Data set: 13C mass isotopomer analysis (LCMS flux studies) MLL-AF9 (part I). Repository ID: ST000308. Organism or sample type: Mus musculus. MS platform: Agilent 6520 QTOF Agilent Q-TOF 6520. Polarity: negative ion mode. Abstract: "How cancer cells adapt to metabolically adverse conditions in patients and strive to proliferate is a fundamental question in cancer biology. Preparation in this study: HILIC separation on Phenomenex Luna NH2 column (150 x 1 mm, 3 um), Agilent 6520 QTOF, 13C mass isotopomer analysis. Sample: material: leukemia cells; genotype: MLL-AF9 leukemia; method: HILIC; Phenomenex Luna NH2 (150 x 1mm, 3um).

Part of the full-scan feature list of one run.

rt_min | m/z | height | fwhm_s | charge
0.89 | 605.479 | 2.5e3 | 33 | -
0.89 | 330.083 | 1.3e3 | 7 | -
0.91 | 312.905 | 2.5e3 | 8 | -
0.94 | 580.080 | 1.5e3 | 53 | -
0.94 | 672.589 | 1.4e3 | 20 | -
0.96 | 249.030 | 4.8e3 | 9 | -
0.98 | 503.097 | 3.7e3 | 49 | -
0.98 | 582.080 | 1.3e3 | 9 | -
1.01 | 523.108 | 1.3e3 | 81 | -
1.01 | 248.044 | 1.3e3 | 77 | -
1.01 | 833.626 | 1.3e3 | 33 | -
1.01 | 347.086 | 1.3e3 | 33 | -
1.03 | 466.145 | 1.9e3 | 9 | -
1.03 | 674.507 | 1.5e3 | 21 | -
1.03 | 259.922 | 1.4e3 | 12 | -
1.04 | 517.151 | 1.6e3 | 16 | -
1.04 | 445.231 | 1.3e3 | 6 | -
1.06 | 676.503 | 1.6e3 | 46 | -
1.08 | 359.114 | 1.2e3 | 69 | -
1.09 | 210.932 | 1.5e3 | 11 | -
1.14 | 792.579 | 1.8e3 | 38 | -
1.16 | 407.156 | 1.3e3 | 25 | -
1.19 | 699.499 | 1.9e3 | 51 | -
1.19 | 154.945 | 1.6e3 | 9 | -
1.21 | 652.547 | 1.6e3 | 12 | -
1.24 | 674.499 | 1.7e3 | 30 | -
1.24 | 865.658 | 1.5e3 | 50 | -
1.24 | 331.094 | 1.5e3 | 12 | -
1.26 | 249.029 | 5.1e3 | 9 | -
1.26 | 525.143 | 1.3e3 | 76 | -
1.28 | 703.529 | 2.1e3 | 55 | -
1.29 | 734.578 | 1.2e3 | 40 | -
1.31 | 393.277 | 1.4e3 | 25 | -
1.34 | 635.507 | 1.5e3 | 63 | 1
1.34 | 676.507 | 1.4e3 | 17 | -
1.34 | 781.568 | 1.3e3 | 10 | -
1.36 | 517.147 | 1.6e3 | 35 | -
1.39 | 752.551 | 5.5e3 | 53 | 1
1.39 | 630.501 | 3.0e3 | 50 | -
1.39 | 816.594 | 1.7e3 | 57 | 1
